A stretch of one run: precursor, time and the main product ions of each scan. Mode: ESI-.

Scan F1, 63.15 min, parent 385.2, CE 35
```
• (229.9 4)
• (253.2 4)
• (261.4 6)
• (271.2 3)
• (275.1 4)
• (285.6 4)
• (303.5 3)
• (305.4 6)
• (323.3 9)
• (325.4 20)
• (338.3 3)
• (339.1 21)
• (340.9 23)
• (341.9 3)
• (349.3 11)
• (350.4 3)
• (365.1 7)
• (367.4 100)
• (369.3 3)
```

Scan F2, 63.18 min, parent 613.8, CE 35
```
• (235.3 32)
• (291.3 10)
• (310.9 22)
• (329.4 8)
• (427.3 24)
• (455.9 22)
• (465.1 10)
• (479.2 12)
• (486.4 15)
• (488.9 20)
• (501.2 5)
• (531.2 10)
• (546.1 23)
• (550.3 12)
• (551.1 11)
• (567.2 100)
• (576.1 22)
• (577.7 11)
• (595.1 44)
• (595.8 14)
• (596.6 21)
• (611.7 10)
```

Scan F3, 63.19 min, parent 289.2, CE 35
```
• (271.3 100)
```

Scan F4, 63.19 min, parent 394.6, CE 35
```
• (165.1 10)
• (205.3 11)
• (211.9 12)
• (224.0 19)
• (263.5 4)
• (266.9 39)
• (301.3 20)
• (304.8 45)
• (313.4 28)
• (320.9 14)
• (322.1 26)
• (323.0 10)
• (331.3 50)
• (332.1 33)
• (341.3 16)
• (349.1 100)
• (350.1 17)
• (351.3 73)
• (356.3 81)
• (357.4 12)
• (371.3 11)
• (376.2 76)
• (377.0 61)
• (377.6 22)
• (392.9 27)
```

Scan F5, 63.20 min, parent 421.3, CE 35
```
• (173.1 10)
• (176.9 4)
• (215.2 19)
• (238.9 8)
• (271.2 5)
• (285.4 9)
• (297.4 30)
• (305.1 9)
• (315.1 26)
• (317.2 6)
• (325.3 9)
• (338.2 8)
• (339.6 33)
• (341.5 7)
• (343.5 27)
• (353.4 5)
• (355.0 11)
• (357.4 54)
• (359.2 6)
• (361.3 10)
• (363.0 5)
• (375.1 100)
• (377.3 47)
• (385.0 18)
• (391.0 6)
• (403.1 85)
• (405.2 52)
```

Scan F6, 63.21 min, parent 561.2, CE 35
```
• (203.2 27)
• (303.2 16)
• (355.6 55)
• (379.4 7)
• (403.3 8)
• (415.1 6)
• (433.0 22)
• (447.5 10)
• (455.3 29)
• (464.0 18)
• (469.0 14)
• (493.2 10)
• (493.9 14)
• (497.7 23)
• (502.2 25)
• (515.3 100)
• (517.0 20)
• (517.8 9)
• (518.5 49)
• (525.1 29)
• (542.7 48)
• (552.0 14)
```

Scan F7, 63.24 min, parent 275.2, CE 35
```
• (257.2 100)
• (259.3 4)
```

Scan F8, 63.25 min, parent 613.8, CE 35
```
• (296.0 34)
• (333.9 12)
• (349.4 34)
• (424.3 33)
• (453.3 16)
• (456.2 14)
• (479.1 45)
• (481.1 23)
• (511.7 11)
• (517.0 47)
• (526.1 18)
• (535.4 14)
• (544.4 13)
• (546.1 32)
• (549.1 29)
• (555.8 33)
• (567.2 100)
• (567.9 35)
• (569.2 46)
• (575.2 18)
• (580.1 72)
• (582.2 20)
• (594.5 28)
• (595.3 90)
• (596.4 13)
• (613.9 20)
```

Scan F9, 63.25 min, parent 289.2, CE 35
```
• (271.2 100)
```

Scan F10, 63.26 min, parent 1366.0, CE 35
```
• (1106.1 95)
• (1345.9 100)
• (1365.8 88)
```

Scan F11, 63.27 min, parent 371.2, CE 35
```
• (259.2 4)
• (277.3 4)
• (327.1 7)
• (329.2 4)
• (335.4 10)
• (353.3 100)
```

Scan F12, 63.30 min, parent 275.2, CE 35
```
• (257.2 100)
```

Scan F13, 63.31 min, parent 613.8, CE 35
```
• (331.1 25)
• (353.2 16)
• (376.3 47)
• (390.5 38)
• (428.2 34)
• (441.1 13)
• (442.1 15)
• (457.3 22)
• (475.3 7)
• (493.3 7)
• (517.1 48)
• (522.0 51)
• (527.9 13)
• (533.4 8)
• (541.4 8)
• (545.0 33)
• (556.2 45)
• (567.1 100)
• (568.0 55)
• (569.6 24)
• (575.3 14)
• (577.9 77)
• (584.4 25)
• (590.7 50)
• (595.4 66)
• (596.1 59)
```

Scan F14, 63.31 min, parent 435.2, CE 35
```
• (126.9 8)
• (127.9 10)
• (171.2 12)
• (199.0 10)
• (205.2 7)
• (278.2 11)
• (289.2 15)
• (294.2 7)
• (299.1 4)
• (302.4 27)
• (309.3 8)
• (313.1 14)
• (315.2 6)
• (327.4 13)
• (333.3 16)
• (335.5 13)
• (338.8 28)
• (339.8 19)
• (343.6 15)
• (348.1 7)
• (349.2 4)
• (351.4 7)
• (371.0 7)
• (373.1 8)
• (389.3 28)
• (394.1 5)
• (399.1 51)
• (400.4 45)
• (406.8 5)
• (412.0 5)
• (417.1 100)
• (420.3 18)
• (425.5 29)
• (426.7 52)
• (433.3 9)
```

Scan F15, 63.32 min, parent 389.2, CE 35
```
• (155.2 4)
• (171.1 9)
• (191.5 5)
• (201.1 5)
• (233.1 5)
• (245.1 5)
• (261.1 5)
• (271.4 8)
• (275.3 6)
• (287.0 7)
• (289.1 9)
• (293.0 37)
• (297.4 8)
• (299.1 3)
• (301.1 3)
• (303.2 9)
• (307.2 5)
• (317.1 8)
• (331.1 10)
• (343.1 27)
• (343.9 7)
• (345.2 9)
• (346.0 14)
• (353.2 16)
• (371.1 100)
• (372.0 8)
• (373.2 17)
• (374.0 9)
• (388.9 9)
```

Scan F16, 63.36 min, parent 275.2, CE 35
```
• (257.1 100)
```

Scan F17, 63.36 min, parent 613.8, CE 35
```
• (281.0 19)
• (295.1 29)
• (318.9 9)
• (331.2 14)
• (371.0 19)
• (381.4 9)
• (447.3 14)
• (477.1 19)
• (486.2 7)
• (500.4 9)
• (502.1 44)
• (516.9 100)
• (518.0 19)
• (521.0 55)
• (521.9 9)
• (528.3 17)
• (533.4 32)
• (539.3 43)
• (553.5 12)
• (555.1 14)
• (566.7 13)
• (567.3 44)
• (569.9 29)
• (577.1 10)
• (578.2 12)
• (581.1 14)
• (586.6 8)
• (588.0 31)
• (591.3 11)
• (593.8 14)
• (594.7 9)
• (595.5 12)
• (605.3 41)
• (610.2 20)
```

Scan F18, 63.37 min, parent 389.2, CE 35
```
• (157.0 6)
• (219.2 8)
• (233.3 6)
• (247.3 4)
• (251.4 3)
• (258.4 5)
• (259.1 5)
• (275.4 5)
• (289.4 13)
• (293.1 3)
• (293.8 14)
• (295.2 5)
• (327.3 16)
• (330.4 7)
• (335.3 7)
• (343.1 16)
• (344.8 19)
• (345.9 6)
• (353.4 15)
• (359.3 3)
• (360.6 8)
• (371.2 100)
```

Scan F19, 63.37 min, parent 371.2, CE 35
```
• (239.1 4)
• (293.2 3)
• (325.2 6)
• (327.3 12)
• (335.2 5)
• (337.3 13)
• (339.2 4)
• (353.3 100)
• (355.4 11)
```

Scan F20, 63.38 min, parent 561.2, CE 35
```
• (247.0 4)
• (371.1 8)
• (373.9 10)
• (422.0 4)
• (465.6 11)
• (494.0 5)
• (514.2 12)
• (515.1 44)
• (515.9 3)
• (516.6 5)
• (517.3 23)
• (522.4 8)
• (524.9 8)
• (525.8 23)
• (529.9 22)
• (538.7 11)
• (541.0 26)
• (543.1 100)
```

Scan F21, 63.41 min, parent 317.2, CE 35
```
• (281.3 19)
• (283.3 3)
• (299.3 100)
```

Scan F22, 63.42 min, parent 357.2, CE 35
```
• (243.1 5)
• (245.2 5)
• (255.2 3)
• (259.2 3)
• (285.2 3)
• (295.2 9)
• (299.1 5)
• (311.1 15)
• (313.1 14)
• (321.3 3)
• (323.4 8)
• (338.7 12)
• (339.3 100)
• (340.2 6)
• (341.4 8)
• (342.2 3)
```

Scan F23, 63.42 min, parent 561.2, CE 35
```
• (166.3 6)
• (317.1 5)
• (322.7 7)
• (335.0 15)
• (394.8 4)
• (423.0 10)
• (427.2 5)
• (445.4 11)
• (457.5 15)
• (465.4 41)
• (480.2 7)
• (481.4 18)
• (483.5 10)
• (487.4 22)
• (491.1 9)
• (493.4 37)
• (497.3 17)
• (502.9 16)
• (513.3 21)
• (515.1 100)
• (516.9 12)
• (525.2 20)
• (531.7 6)
• (534.4 9)
• (543.1 67)
• (544.6 28)
```

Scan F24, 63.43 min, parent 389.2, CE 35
```
• (129.1 6)
• (171.2 6)
• (187.3 8)
• (191.1 5)
• (214.9 4)
• (229.1 5)
• (231.1 3)
• (258.7 4)
• (259.6 5)
• (261.4 6)
• (275.3 8)
• (287.6 11)
• (292.7 10)
• (293.3 5)
• (295.0 4)
• (343.1 24)
• (345.2 5)
• (346.9 6)
• (353.3 28)
• (354.0 10)
• (355.4 5)
• (357.3 3)
• (367.0 6)
• (371.2 100)
• (372.2 9)
• (373.3 7)
```

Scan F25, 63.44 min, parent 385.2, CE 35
```
• (227.4 3)
• (243.1 4)
• (251.5 8)
• (270.2 5)
• (279.5 5)
• (285.4 4)
• (293.0 4)
• (295.1 8)
• (303.1 3)
• (317.4 4)
• (323.2 4)
• (327.7 3)
• (339.3 7)
• (341.1 12)
• (349.3 20)
• (350.5 5)
• (351.9 7)
• (357.5 3)
• (367.2 100)
```

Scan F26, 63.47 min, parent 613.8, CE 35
```
• (189.2 9)
• (275.2 23)
• (370.2 20)
• (399.4 6)
• (443.2 8)
• (445.1 7)
• (467.0 4)
• (480.5 27)
• (497.8 16)
• (503.2 10)
• (517.2 10)
• (517.8 27)
• (529.1 5)
• (542.1 12)
• (545.0 18)
• (546.7 13)
• (564.4 59)
• (567.1 100)
• (568.3 20)
• (569.2 38)
• (577.0 21)
• (577.8 26)
• (582.1 16)
• (595.1 31)
• (596.0 43)
• (604.3 39)
```

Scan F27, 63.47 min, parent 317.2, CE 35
```
• (270.9 3)
• (281.1 14)
• (299.2 100)
• (301.1 3)
```

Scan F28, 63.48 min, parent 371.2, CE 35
```
• (303.1 3)
• (325.2 4)
• (327.3 8)
• (331.4 3)
• (335.3 6)
• (353.3 100)
• (355.3 5)
```

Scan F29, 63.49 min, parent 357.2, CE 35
```
• (241.2 5)
• (259.2 3)
• (261.1 5)
• (295.0 4)
• (311.2 23)
• (313.0 11)
• (314.3 4)
• (321.2 9)
• (323.4 5)
• (339.3 100)
• (341.4 7)
```

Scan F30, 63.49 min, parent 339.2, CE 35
```
• (163.0 3)
• (183.1 36)
• (196.5 6)
• (237.0 7)
• (267.1 4)
• (277.3 18)
• (293.1 8)
• (295.1 33)
• (297.2 7)
• (303.0 7)
• (311.3 9)
• (321.2 100)
• (322.0 7)
• (323.2 25)
• (339.5 11)
```

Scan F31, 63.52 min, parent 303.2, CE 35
```
• (259.0 4)
• (284.6 5)
• (285.2 100)
```

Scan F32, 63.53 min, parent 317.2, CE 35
```
• (270.9 4)
• (281.3 13)
• (299.2 100)
• (301.2 4)
```

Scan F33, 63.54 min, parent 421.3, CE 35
```
• (165.1 5)
• (172.9 13)
• (273.2 15)
• (294.8 10)
• (299.3 12)
• (301.3 5)
• (304.1 6)
• (305.4 11)
• (313.2 34)
• (323.6 11)
• (325.5 28)
• (338.1 9)
• (339.5 38)
• (343.2 28)
• (349.0 8)
• (351.2 8)
• (353.7 18)
• (355.1 10)
• (357.2 100)
• (363.1 10)
• (374.1 9)
• (375.2 71)
• (377.3 40)
• (379.3 13)
• (385.2 83)
• (386.2 51)
• (403.3 82)
• (405.5 4)
• (411.9 41)
```

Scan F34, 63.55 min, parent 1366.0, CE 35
```
• (804.2 100)
• (969.7 57)
• (1333.4 73)
```

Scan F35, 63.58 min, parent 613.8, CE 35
```
• (380.2 100)
• (415.2 59)
• (466.2 20)
```

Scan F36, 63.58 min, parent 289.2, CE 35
```
• (245.0 3)
• (271.3 100)
```

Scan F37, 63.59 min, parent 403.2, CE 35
```
• (181.0 13)
• (187.1 8)
• (199.4 8)
• (209.4 7)
• (223.1 15)
• (233.0 9)
• (247.4 24)
• (261.3 13)
• (269.3 10)
• (289.3 34)
• (293.0 7)
• (299.4 14)
• (303.4 8)
• (307.0 47)
• (311.2 18)
• (313.0 18)
• (315.2 58)
• (317.4 18)
• (329.2 28)
• (331.4 17)
• (339.3 44)
• (345.9 6)
• (351.3 7)
• (357.2 100)
• (358.0 18)
• (359.3 28)
• (360.1 14)
• (365.2 21)
• (366.4 21)
• (367.3 67)
• (373.2 9)
• (385.3 40)
• (386.2 15)
• (387.1 18)
• (394.6 24)
• (403.3 9)
```

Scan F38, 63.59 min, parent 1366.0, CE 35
```
• (1206.1 100)
```

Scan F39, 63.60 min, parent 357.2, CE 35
```
• (229.2 8)
• (243.1 4)
• (245.0 3)
• (271.2 4)
• (285.1 5)
• (288.8 3)
• (302.9 3)
• (311.0 18)
• (312.0 3)
• (313.3 9)
• (321.9 6)
• (323.3 14)
• (339.3 100)
• (341.3 15)
```

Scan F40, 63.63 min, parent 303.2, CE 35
```
• (285.2 100)
```

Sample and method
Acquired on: LTQ-FT (Thermo Fisher Scientific)
Sample: blank injection
Project: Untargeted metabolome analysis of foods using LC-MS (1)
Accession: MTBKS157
